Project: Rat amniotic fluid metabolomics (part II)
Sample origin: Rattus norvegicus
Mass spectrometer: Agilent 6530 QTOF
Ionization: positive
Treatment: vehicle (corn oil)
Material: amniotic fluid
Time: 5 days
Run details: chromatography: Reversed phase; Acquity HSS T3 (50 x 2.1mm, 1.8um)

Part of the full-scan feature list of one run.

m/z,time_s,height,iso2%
665.438,1375,2.2e3,-
622.454,1375,1.9e3,-
174.633,1375,9.2e3,-
317.248,1375,6.3e3,-
178.104,1375,6.2e3,-
394.267,1375,5.6e3,-
368.222,1375,4.2e3,-
348.267,1375,3.6e3,-
161.607,1375,3.3e3,-
288.196,1375,2.9e3,-
266.180,1375,2.6e3,-
621.397,1375,2.4e3,-
510.433,1375,2.4e3,-
554.459,1375,2.1e3,-
199.135,1376,3.2e3,-
653.481,1376,3.2e3,-
585.247,1376,2.0e3,-
293.247,1377,9.7e3,-
166.100,1377,7.3e3,-
592.490,1377,3.1e3,-
392.198,1377,3.1e3,-
315.227,1377,2.3e3,-
449.358,1377,2.0e3,-
349.272,1377,9.5e3,-
337.239,1377,3.6e3,-
305.250,1377,3.3e3,-
387.203,1377,2.1e3,-
413.247,1377,1.9e3,-
565.408,1378,3.9e3,-
421.311,1378,2.9e3,-
511.358,1378,2.1e3,-
161.972,1378,1.9e3,-
465.370,1378,5.7e3,-
144.977,1378,5.4e3,-
929.755,1378,3.3e3,-
234.153,1378,2.9e3,-
883.764,1378,2.8e3,-
511.366,1378,2.1e3,-
203.054,1378,1.9e3,-
127.956,1379,7.1e3,-
687.549,1379,5.8e3,31
147.954,1379,5.6e3,-
167.065,1379,5.5e3,-
169.987,1379,4.9e3,-
64.016,1379,2.4e3,-
855.733,1379,2.1e3,-
178.951,1379,1.9e3,-
193.126,1379,8.2e3,-
335.262,1379,2.6e3,-
155.125,1379,2.4e3,-
157.084,1379,2.1e3,-
457.331,1379,2.0e3,-
350.241,1380,1.1e4,-
411.238,1380,5.9e3,-
169.989,1380,4.6e3,-
368.217,1380,4.0e3,-
410.244,1380,3.9e3,-
158.996,1380,2.3e3,-
97.974,1380,1.9e3,-
182.974,1380,4.5e3,-
175.623,1380,3.9e3,-
628.406,1380,2.8e3,-
187.640,1381,1.1e4,-
374.284,1381,6.1e3,-
381.381,1381,4.5e3,-
584.384,1381,4.2e3,-
606.396,1381,3.3e3,-
319.205,1381,2.3e3,-
438.253,1381,2.0e3,-
382.384,1381,2.0e3,-
174.618,1381,1.1e4,-
347.227,1381,9.5e3,-
540.357,1381,5.6e3,-
562.370,1381,5.4e3,-
420.280,1381,4.4e3,-
220.647,1381,3.5e3,-
174.117,1381,3.4e3,-
375.293,1381,2.1e3,-
154.102,1382,9.2e3,-
496.334,1382,6.0e3,-
518.844,1382,3.3e3,-
551.365,1382,3.1e3,-
305.018,1382,2.6e3,-
449.349,1382,2.1e3,-
188.978,1382,5.8e3,-
474.318,1382,4.9e3,-
452.307,1382,2.9e3,-
496.829,1382,2.9e3,-
214.985,1382,2.4e3,-
439.314,1383,3.2e3,-
430.294,1383,2.8e3,-
191.021,1383,2.0e3,-
185.109,1383,6.0e3,-
749.539,1383,2.5e3,-
793.564,1383,2.3e3,-
733.546,1383,2.2e3,-
97.971,1383,2.0e3,-
408.285,1383,1.9e3,-
127.981,1384,5.0e3,-
463.355,1384,4.4e3,-
